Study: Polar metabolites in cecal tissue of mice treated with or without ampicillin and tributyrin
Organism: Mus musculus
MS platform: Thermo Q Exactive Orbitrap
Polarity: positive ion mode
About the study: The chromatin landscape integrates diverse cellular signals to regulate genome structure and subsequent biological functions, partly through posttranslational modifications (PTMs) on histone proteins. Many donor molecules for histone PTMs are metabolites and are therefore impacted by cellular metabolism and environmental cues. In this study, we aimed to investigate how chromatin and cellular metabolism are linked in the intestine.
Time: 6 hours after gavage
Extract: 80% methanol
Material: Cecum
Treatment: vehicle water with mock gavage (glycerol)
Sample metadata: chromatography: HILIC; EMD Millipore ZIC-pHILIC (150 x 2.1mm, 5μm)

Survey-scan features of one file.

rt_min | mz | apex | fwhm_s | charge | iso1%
6.45 | 186.112 | 9.9e4 | 72 | - | -
6.45 | 150.078 | 7.2e4 | 18 | - | -
6.45 | 295.227 | 6.4e4 | 38 | - | -
6.45 | 266.139 | 5.9e4 | 25 | - | -
6.45 | 579.400 | 6.1e5 | 34 | 1 | 37
6.48 | 137.046 | 1.5e5 | 18 | - | -
6.48 | 186.124 | 8.7e4 | 23 | - | -
6.48 | 192.087 | 7.8e4 | 22 | - | -
6.48 | 659.405 | 9.7e4 | 24 | 1 | 44
6.48 | 513.116 | 8.4e4 | 18 | 1 | 27
6.51 | 72.976 | 1.7e5 | 9 | - | -
6.51 | 492.186 | 3.3e5 | 18 | 1 | 32
6.51 | 700.337 | 1.1e5 | 25 | - | -
6.51 | 497.141 | 7.7e4 | 18 | - | -
6.51 | 642.292 | 6.7e4 | 20 | - | -
6.51 | 637.336 | 6.3e4 | 20 | - | -
6.54 | 259.097 | 9.5e4 | 18 | - | -
6.54 | 212.022 | 7.9e4 | 18 | - | -
6.57 | 99.055 | 6.7e5 | 18 | 1 | 5
6.57 | 81.045 | 3.2e5 | 18 | - | -
6.57 | 231.123 | 6.8e4 | 22 | - | -
6.57 | 189.069 | 5.7e4 | 34 | - | -
6.57 | 548.300 | 5.9e4 | 25 | - | -
6.60 | 134.081 | 3.7e5 | 41 | - | -
6.60 | 172.116 | 1.9e5 | 108 | - | -
6.60 | 174.055 | 1.4e5 | 20 | - | -
6.60 | 256.166 | 1.1e5 | 117 | - | -
6.60 | 331.248 | 1.1e5 | 24 | - | -
6.60 | 216.123 | 6.2e4 | 57 | - | -
6.60 | 224.128 | 5.8e4 | 24 | - | -
6.60 | 442.316 | 1.4e5 | 26 | - | -
6.60 | 637.442 | 1.0e5 | 33 | - | -
6.63 | 86.060 | 4.7e5 | 96 | - | -
6.63 | 60.081 | 1.6e5 | 9 | - | -
6.63 | 338.341 | 1.6e5 | 137 | - | -
6.63 | 152.071 | 1.5e5 | 28 | - | -
6.63 | 112.062 | 1.3e5 | 13 | - | -
6.63 | 112.050 | 1.1e5 | 80 | - | -
6.63 | 302.196 | 7.9e4 | 16 | - | -
6.63 | 114.055 | 6.6e4 | 35 | - | -
6.63 | 87.100 | 6.1e4 | 13 | - | -
6.63 | 139.087 | 6.0e4 | 7 | - | -
6.63 | 313.237 | 5.4e4 | 27 | - | -
6.66 | 72.976 | 2.7e5 | 18 | - | -
6.66 | 239.102 | 2.0e5 | 18 | - | -
6.66 | 111.044 | 1.8e5 | 15 | - | -
6.66 | 146.980 | 1.7e5 | 118 | - | -
6.66 | 206.081 | 1.2e5 | 17 | - | -
6.66 | 286.103 | 1.0e5 | 11 | - | -
6.66 | 195.088 | 9.1e4 | 81 | - | -
6.66 | 154.061 | 7.8e4 | 18 | - | -
6.66 | 156.102 | 7.7e4 | 110 | - | -
6.66 | 116.107 | 7.1e4 | 133 | - | -
6.66 | 57.070 | 6.3e4 | 18 | - | -
6.66 | 94.065 | 5.9e4 | 122 | - | -
6.66 | 210.113 | 5.6e4 | 42 | - | -
6.66 | 134.117 | 5.5e4 | 13 | - | -
6.66 | 122.071 | 5.5e4 | 48 | - | -
6.69 | 130.159 | 4.1e5 | 109 | - | -
6.69 | 139.042 | 2.0e5 | 11 | - | -
6.69 | 277.199 | 7.7e4 | 130 | - | -
6.69 | 102.066 | 6.4e4 | 66 | - | -
6.69 | 98.060 | 5.8e4 | 144 | - | -
6.69 | 226.107 | 5.6e4 | 53 | - | -
6.69 | 88.050 | 5.4e4 | 50 | - | -
6.72 | 240.142 | 2.0e5 | 130 | - | -
6.72 | 105.074 | 1.7e5 | 76 | - | -
6.72 | 241.155 | 1.6e5 | 137 | - | -
6.72 | 304.211 | 1.5e5 | 18 | - | -
6.72 | 60.081 | 1.4e5 | 6 | - | -
6.72 | 156.065 | 8.0e4 | 24 | - | -
6.72 | 103.086 | 8.0e4 | 134 | - | -
6.72 | 278.212 | 6.2e4 | 132 | - | -
6.72 | 283.104 | 5.9e4 | 24 | - | -
6.72 | 233.201 | 5.8e4 | 26 | - | -
6.75 | 183.033 | 1.3e5 | 20 | - | -
6.75 | 151.061 | 1.1e5 | 26 | - | -
6.75 | 241.093 | 6.0e4 | 17 | - | -
6.75 | 174.076 | 5.8e4 | 30 | - | -
6.75 | 257.149 | 5.4e4 | 120 | - | -
6.75 | 572.342 | 6.5e4 | 24 | - | -
6.78 | 58.065 | 3.7e5 | 18 | - | -
6.78 | 60.044 | 3.4e5 | 15 | - | -
6.78 | 71.049 | 1.8e5 | 20 | - | -
6.78 | 159.076 | 7.2e4 | 13 | - | -
6.78 | 164.092 | 7.0e4 | 32 | - | -
6.81 | 114.091 | 3.8e5 | 9 | - | -
6.81 | 130.159 | 3.8e5 | 9 | 1 | 12
6.81 | 102.091 | 1.9e5 | 233 | - | -
6.81 | 251.048 | 1.1e5 | 17 | - | -
6.81 | 412.306 | 6.2e4 | 39 | - | -
6.81 | 332.186 | 5.4e4 | 15 | - | -
6.84 | 229.155 | 6.4e5 | 61 | 1 | 16
6.84 | 83.060 | 3.1e5 | 8 | - | -
6.84 | 200.092 | 2.2e5 | 48 | - | -
6.84 | 229.118 | 1.7e5 | 30 | - | -
6.84 | 180.065 | 1.0e5 | 19 | - | -
6.84 | 250.093 | 9.5e4 | 21 | - | -
6.84 | 232.039 | 5.5e4 | 28 | - | -
6.87 | 240.102 | 6.2e5 | 17 | - | -
6.87 | 170.117 | 6.2e5 | 48 | - | -
6.87 | 160.133 | 4.7e5 | 19 | 1 | 10
6.87 | 72.977 | 2.7e5 | 15 | - | -
6.87 | 59.061 | 2.1e5 | 122 | - | -
6.87 | 125.071 | 1.6e5 | 133 | - | -
6.87 | 280.155 | 7.5e4 | 13 | - | -
6.87 | 251.102 | 7.5e4 | 15 | - | -
6.87 | 225.123 | 6.0e4 | 58 | - | -
6.91 | 139.042 | 4.4e5 | 19 | - | -
6.91 | 70.065 | 1.1e5 | 23 | - | -
6.91 | 379.295 | 9.6e4 | 32 | - | -
6.94 | 244.154 | 1.3e5 | 26 | - | -
6.94 | 253.129 | 1.1e5 | 19 | - | -
6.94 | 270.155 | 1.0e5 | 23 | - | -
6.94 | 241.105 | 9.9e4 | 21 | - | -
6.94 | 158.154 | 9.2e4 | 133 | - | -
6.94 | 97.076 | 6.4e4 | 17 | - | -
6.94 | 120.065 | 5.8e4 | 26 | - | -
6.94 | 138.066 | 5.8e4 | 61 | - | -
6.94 | 104.045 | 5.4e4 | 37 | - | -
6.94 | 761.302 | 1.5e5 | 25 | 1 | 43
6.97 | 61.040 | 6.1e5 | 55 | - | -
6.97 | 188.128 | 3.6e5 | 50 | - | -
6.97 | 60.044 | 3.5e5 | 141 | - | -
6.97 | 114.091 | 3.4e5 | 39 | - | -
6.97 | 140.053 | 1.1e5 | 21 | - | -
6.97 | 126.066 | 6.4e4 | 34 | - | -
6.97 | 124.039 | 6.0e4 | 10 | - | -
6.97 | 180.069 | 5.6e4 | 21 | - | -
7.00 | 143.082 | 1.7e5 | 139 | - | -
7.00 | 115.050 | 7.9e4 | 17 | - | -
7.00 | 199.108 | 7.7e4 | 13 | - | -
7.00 | 129.138 | 7.2e4 | 92 | - | -
7.03 | 190.144 | 1.5e5 | 19 | - | -
7.03 | 107.070 | 5.5e4 | 132 | - | -
7.04 | 678.363 | 5.6e4 | 21 | 1 | 33
7.06 | 111.055 | 1.9e5 | 34 | - | -
7.06 | 142.086 | 1.7e5 | 24 | - | -
7.06 | 172.097 | 1.4e5 | 36 | - | -
7.06 | 199.144 | 7.2e4 | 26 | - | -
7.06 | 204.069 | 6.5e4 | 26 | - | -
7.06 | 182.081 | 5.9e4 | 19 | - | -
7.10 | 143.154 | 1.0e5 | 23 | - | -
7.10 | 166.107 | 9.2e4 | 17 | - | -
7.10 | 84.055 | 7.5e4 | 41 | - | -
7.10 | 62.289 | 7.5e4 | 11 | - | -
7.10 | 196.097 | 7.2e4 | 13 | - | -
7.10 | 185.092 | 6.5e4 | 10 | - | -
7.10 | 145.097 | 5.7e4 | 15 | - | -
7.13 | 172.133 | 3.9e5 | 181 | - | -
7.13 | 294.100 | 2.3e5 | 28 | - | -
7.13 | 152.050 | 2.0e5 | 11 | - | -
7.13 | 160.097 | 1.3e5 | 23 | - | -
7.13 | 372.077 | 1.0e5 | 19 | - | -
7.13 | 215.139 | 8.2e4 | 37 | - | -
7.13 | 146.081 | 8.1e4 | 64 | - | -
7.13 | 115.123 | 5.6e4 | 54 | - | -
7.13 | 122.081 | 5.6e4 | 61 | - | -
7.13 | 562.333 | 1.2e5 | 28 | 2 | 55
7.13 | 548.819 | 1.1e5 | 32 | 1 | 13
7.13 | 561.325 | 7.7e4 | 28 | 2 | 58
7.16 | 100.075 | 4.7e5 | 66 | - | -
7.16 | 272.096 | 3.6e5 | 24 | - | -
7.16 | 176.038 | 2.0e5 | 17 | - | -
7.16 | 188.092 | 1.1e5 | 36 | - | -
7.16 | 172.042 | 7.9e4 | 36 | - | -
7.19 | 69.033 | 1.0e5 | 7 | - | -
7.19 | 186.222 | 8.0e4 | 13 | - | -
7.19 | 189.123 | 6.2e4 | 19 | - | -
7.20 | 548.317 | 1.6e5 | 34 | 1 | 30
7.20 | 506.236 | 7.0e4 | 28 | 1 | 29
7.20 | 676.347 | 6.0e4 | 17 | 1 | 31
7.22 | 121.039 | 5.3e5 | 9 | - | -
7.22 | 137.059 | 3.1e5 | 20 | - | -
7.22 | 73.028 | 2.0e5 | 7 | - | -
7.25 | 71.049 | 4.7e5 | 11 | - | -
7.25 | 83.060 | 3.5e5 | 133 | - | -
7.25 | 134.060 | 2.9e5 | 22 | - | -
7.25 | 60.081 | 2.8e5 | 15 | - | -
7.25 | 102.091 | 2.6e5 | 15 | - | -
7.25 | 154.086 | 1.2e5 | 7 | - | -
7.25 | 180.102 | 1.2e5 | 13 | - | -
7.26 | 748.210 | 4.7e5 | 19 | 1 | 36
7.26 | 542.190 | 1.7e5 | 22 | - | -
7.28 | 90.091 | 6.2e5 | 7 | - | -
7.28 | 59.073 | 4.7e5 | 11 | - | -
7.28 | 173.081 | 4.3e5 | 17 | - | -
7.28 | 62.289 | 2.4e5 | 15 | - | -
7.28 | 58.064 | 2.3e5 | 24 | - | -
7.28 | 61.028 | 1.9e5 | 17 | - | -
7.28 | 85.027 | 1.5e5 | 20 | - | -
7.28 | 178.072 | 1.0e5 | 24 | - | -
7.28 | 57.033 | 9.2e4 | 26 | - | -
7.28 | 84.081 | 7.4e4 | 74 | - | -
7.29 | 461.181 | 5.9e5 | 28 | 1 | 21
7.29 | 692.342 | 3.2e5 | 30 | - | -
7.31 | 57.034 | 2.3e5 | 22 | - | -
7.31 | 144.102 | 1.4e5 | 15 | - | -
7.32 | 463.301 | 1.6e5 | 9 | 1 | 26
7.34 | 210.133 | 6.6e5 | 20 | - | -
7.34 | 60.081 | 2.8e5 | 7 | - | -
7.34 | 89.079 | 1.3e5 | 66 | - | -
7.34 | 71.013 | 1.2e5 | 19 | - | -
7.34 | 126.055 | 9.8e4 | 21 | - | -
7.34 | 119.035 | 9.8e4 | 15 | - | -
7.35 | 452.312 | 1.3e5 | 24 | 1 | 25
7.37 | 112.050 | 2.6e5 | 19 | - | -
7.38 | 463.160 | 3.7e5 | 17 | 1 | 17
7.40 | 110.060 | 4.0e5 | 17 | - | -
7.40 | 381.163 | 3.4e5 | 11 | - | -
7.40 | 168.096 | 9.0e4 | 40 | - | -
7.40 | 379.295 | 6.7e4 | 8 | - | -
7.41 | 460.276 | 1.9e5 | 21 | 1 | 23
7.41 | 482.258 | 5.6e4 | 19 | - | -
7.44 | 367.141 | 2.7e5 | 13 | - | -
7.44 | 100.039 | 1.9e5 | 28 | - | -
7.44 | 371.167 | 5.4e4 | 10 | - | -
7.44 | 693.345 | 1.1e5 | 30 | - | -
7.47 | 72.978 | 5.1e5 | 11 | - | -
7.47 | 229.118 | 9.4e4 | 17 | - | -
7.47 | 97.076 | 6.3e4 | 38 | - | -
7.50 | 115.063 | 7.1e5 | 17 | - | -
7.50 | 247.107 | 1.2e5 | 15 | - | -
7.50 | 122.043 | 9.9e4 | 17 | - | -
7.50 | 228.123 | 8.2e4 | 10 | - | -
7.50 | 132.077 | 5.3e4 | 38 | - | -
7.53 | 60.081 | 6.5e5 | 8 | - | -
7.53 | 138.055 | 3.6e5 | 15 | - | -
7.53 | 210.114 | 3.3e5 | 15 | - | -
7.53 | 136.048 | 2.0e5 | 15 | - | -
7.53 | 172.097 | 2.0e5 | 30 | - | -
7.53 | 191.164 | 1.8e5 | 31 | - | -
7.53 | 186.076 | 1.6e5 | 28 | - | -
7.53 | 264.126 | 1.6e5 | 13 | - | -
7.53 | 325.154 | 1.3e5 | 19 | - | -
7.53 | 258.108 | 1.3e5 | 17 | - | -
7.53 | 208.100 | 1.1e5 | 15 | - | -
7.53 | 152.022 | 1.0e5 | 11 | - | -
7.53 | 328.151 | 9.0e4 | 13 | - | -
7.53 | 117.066 | 9.0e4 | 21 | - | -
7.53 | 225.123 | 8.9e4 | 17 | - | -
7.53 | 214.107 | 8.1e4 | 23 | - | -
7.53 | 117.138 | 7.4e4 | 12 | - | -
7.53 | 372.077 | 7.1e4 | 11 | - | -
7.53 | 196.108 | 6.9e4 | 13 | - | -
7.53 | 89.060 | 6.0e4 | 27 | - | -
7.56 | 257.113 | 3.5e5 | 17 | 1 | 14
7.56 | 335.175 | 3.0e5 | 15 | 1 | 16
7.56 | 193.088 | 1.6e5 | 13 | - | -
7.56 | 112.039 | 1.5e5 | 15 | - | -
7.56 | 160.133 | 1.1e5 | 15 | - | -
7.56 | 196.064 | 1.1e5 | 23 | - | -
7.56 | 168.065 | 9.9e4 | 25 | - | -
7.56 | 209.118 | 8.9e4 | 12 | - | -
7.56 | 145.133 | 8.2e4 | 13 | - | -
7.56 | 230.138 | 6.4e4 | 15 | - | -
7.56 | 122.096 | 5.7e4 | 13 | - | -
7.56 | 98.060 | 5.7e4 | 29 | - | -
7.60 | 182.081 | 1.3e5 | 17 | - | -
7.60 | 216.106 | 1.0e5 | 23 | - | -
7.60 | 126.022 | 6.5e4 | 17 | - | -
7.60 | 157.097 | 6.3e4 | 19 | - | -
7.60 | 152.047 | 5.7e4 | 15 | - | -
7.63 | 142.086 | 2.8e5 | 13 | - | -
7.63 | 154.086 | 1.6e5 | 23 | - | -
7.63 | 62.060 | 9.6e4 | 21 | - | -
7.63 | 154.097 | 7.3e4 | 17 | - | -
7.63 | 87.055 | 6.6e4 | 25 | - | -
7.66 | 202.107 | 1.4e5 | 21 | - | -
7.66 | 155.107 | 9.4e4 | 27 | - | -
7.66 | 138.066 | 5.9e4 | 44 | - | -
7.69 | 105.066 | 4.3e5 | 17 | - | -
7.69 | 181.053 | 2.2e5 | 21 | - | -
7.69 | 244.098 | 1.8e5 | 15 | - | -
7.69 | 180.102 | 1.3e5 | 27 | - | -
7.69 | 240.142 | 1.0e5 | 27 | - | -
7.69 | 188.092 | 9.6e4 | 27 | - | -
7.69 | 226.180 | 9.6e4 | 29 | - | -
7.69 | 181.108 | 8.6e4 | 19 | - | -
7.69 | 176.092 | 7.4e4 | 27 | - | -
7.69 | 169.133 | 6.6e4 | 25 | - | -
7.69 | 237.114 | 6.2e4 | 12 | - | -
7.69 | 211.144 | 6.1e4 | 15 | - | -
7.69 | 392.221 | 5.8e4 | 14 | - | -
7.69 | 199.108 | 5.7e4 | 25 | - | -
7.69 | 278.222 | 5.5e4 | 23 | - | -
7.70 | 443.225 | 1.5e5 | 12 | 1 | 19
7.70 | 456.116 | 8.2e4 | 46 | - | -
7.70 | 450.296 | 5.7e4 | 42 | 1 | 28
7.72 | 142.086 | 4.5e5 | 15 | 1 | 9
7.72 | 144.982 | 4.2e5 | 33 | - | -
7.72 | 134.081 | 4.1e5 | 15 | 1 | 7
7.72 | 325.179 | 3.0e5 | 12 | 1 | 12
7.72 | 196.133 | 2.6e5 | 17 | 1 | 11
7.72 | 249.144 | 2.1e5 | 15 | - | -
7.72 | 146.980 | 1.9e5 | 27 | - | -
7.72 | 260.072 | 1.9e5 | 15 | - | -
7.72 | 215.139 | 1.8e5 | 58 | - | -
7.72 | 189.123 | 1.7e5 | 25 | - | -
7.72 | 106.086 | 1.4e5 | 36 | - | -
7.72 | 85.028 | 1.4e5 | 23 | - | -
7.72 | 208.118 | 1.0e5 | 21 | - | -
7.72 | 254.140 | 9.0e4 | 10 | - | -
7.72 | 242.102 | 8.4e4 | 17 | - | -
7.72 | 191.077 | 8.3e4 | 14 | - | -
7.72 | 148.060 | 8.2e4 | 46 | - | -
7.72 | 158.081 | 8.1e4 | 31 | - | -
7.72 | 218.103 | 7.9e4 | 27 | - | -
7.72 | 156.065 | 7.8e4 | 17 | - | -
7.72 | 204.087 | 7.7e4 | 17 | - | -
7.72 | 185.128 | 7.2e4 | 31 | - | -
7.72 | 277.199 | 7.2e4 | 23 | - | -
7.72 | 256.166 | 6.1e4 | 25 | - | -
7.72 | 119.070 | 6.0e4 | 8 | - | -
7.72 | 246.133 | 6.0e4 | 27 | - | -
7.72 | 216.159 | 5.9e4 | 15 | - | -
7.72 | 137.081 | 5.4e4 | 10 | - | -
7.72 | 210.087 | 5.4e4 | 25 | - | -
7.73 | 470.131 | 6.1e4 | 42 | 1 | 17
7.76 | 184.118 | 1.8e5 | 14 | - | -
7.76 | 561.245 | 1.1e5 | 12 | 1 | 33
7.79 | 146.027 | 4.9e5 | 15 | - | -
7.79 | 189.073 | 4.7e5 | 15 | 1 | 9
7.79 | 172.108 | 1.1e5 | 14 | - | -
7.79 | 205.047 | 9.3e4 | 15 | - | -
7.79 | 139.058 | 7.2e4 | 15 | - | -
7.79 | 342.202 | 6.3e4 | 19 | - | -
7.79 | 278.211 | 5.5e4 | 25 | - | -
7.82 | 153.139 | 3.6e5 | 17 | 1 | 10
7.82 | 244.191 | 1.3e5 | 31 | - | -
7.82 | 239.114 | 1.3e5 | 25 | - | -
7.85 | 90.055 | 7.1e5 | 34 | 1 | 6
7.85 | 276.181 | 3.0e5 | 15 | 1 | 16
7.85 | 143.118 | 8.2e4 | 19 | - | -
7.85 | 273.144 | 6.7e4 | 25 | - | -
7.85 | 232.097 | 6.4e4 | 27 | - | -
7.89 | 174.149 | 6.3e5 | 17 | 1 | 10
7.89 | 209.102 | 3.1e5 | 17 | 1 | 10
7.89 | 271.092 | 2.4e5 | 19 | 1 | 18
7.89 | 226.128 | 9.1e4 | 19 | - | -
7.92 | 129.102 | 2.0e5 | 21 | 1 | 9
7.92 | 176.128 | 1.2e5 | 42 | - | -
7.92 | 207.159 | 8.3e4 | 50 | - | -
7.95 | 120.102 | 2.6e5 | 15 | - | -
7.95 | 72.978 | 1.9e5 | 27 | - | -
7.95 | 256.190 | 6.7e4 | 23 | - | -
7.98 | 102.066 | 5.4e5 | 25 | - | -
7.98 | 62.043 | 5.0e5 | 27 | - | -
7.98 | 139.098 | 3.1e5 | 48 | - | -
7.98 | 131.162 | 1.8e5 | 21 | - | -
7.98 | 231.084 | 1.2e5 | 13 | - | -
7.98 | 173.128 | 6.9e4 | 29 | - | -
8.01 | 158.092 | 4.0e5 | 27 | - | -
8.01 | 62.037 | 3.3e5 | 23 | - | -
8.01 | 85.028 | 2.0e5 | 6 | - | -
8.04 | 113.034 | 5.0e5 | 17 | - | -
8.04 | 64.016 | 6.0e4 | 36 | - | -
8.04 | 291.049 | 5.6e4 | 13 | - | -
8.05 | 519.114 | 1.5e5 | 11 | 1 | 21
8.05 | 730.202 | 1.0e5 | 17 | 1 | 32
8.05 | 535.088 | 1.0e5 | 13 | 1 | 23
8.05 | 497.132 | 7.3e4 | 11 | 1 | 17
8.05 | 489.147 | 5.4e4 | 13 | 1 | 20
8.08 | 250.051 | 6.3e5 | 21 | 1 | 8
8.08 | 245.077 | 1.8e5 | 13 | - | -
8.08 | 63.044 | 1.1e5 | 23 | - | -
8.08 | 216.066 | 9.9e4 | 15 | - | -
8.08 | 232.040 | 8.9e4 | 25 | - | -
8.08 | 531.053 | 7.9e4 | 21 | 1 | 20
8.08 | 515.079 | 5.9e4 | 19 | 1 | 17
8.11 | 141.066 | 9.4e4 | 25 | - | -
8.11 | 365.120 | 5.3e4 | 15 | - | -
8.11 | 442.317 | 1.0e5 | 42 | - | -
8.11 | 508.182 | 7.3e4 | 19 | 1 | 34
8.11 | 506.278 | 6.4e4 | 17 | - | -
8.14 | 174.112 | 2.0e5 | 32 | - | -
8.14 | 126.066 | 1.8e5 | 42 | - | -
8.14 | 220.100 | 8.6e4 | 29 | - | -
8.15 | 457.090 | 6.3e4 | 13 | 1 | 24
8.17 | 127.123 | 3.3e5 | 17 | 1 | 11
8.17 | 159.065 | 8.4e4 | 13 | - | -
8.17 | 94.065 | 6.6e4 | 8 | - | -
8.17 | 259.129 | 5.9e4 | 13 | - | -
8.24 | 124.039 | 4.3e5 | 15 | - | -
8.24 | 58.065 | 4.2e5 | 13 | - | -
8.24 | 226.082 | 3.6e5 | 13 | - | -
8.24 | 145.105 | 2.4e5 | 11 | - | -
8.24 | 219.134 | 2.4e5 | 23 | - | -
8.24 | 112.087 | 1.7e5 | 103 | - | -
8.24 | 436.160 | 1.1e5 | 15 | - | -
8.24 | 252.171 | 9.5e4 | 69 | - | -
8.24 | 127.086 | 9.2e4 | 103 | - | -
8.24 | 213.123 | 8.9e4 | 17 | - | -
8.24 | 300.144 | 8.9e4 | 19 | - | -
8.24 | 297.145 | 7.3e4 | 21 | - | -
8.24 | 162.112 | 6.4e4 | 15 | - | -
8.24 | 318.191 | 5.8e4 | 8 | - | -
8.24 | 250.104 | 5.7e4 | 8 | - | -
8.27 | 72.978 | 3.1e5 | 10 | - | -
8.27 | 228.069 | 9.4e4 | 15 | - | -
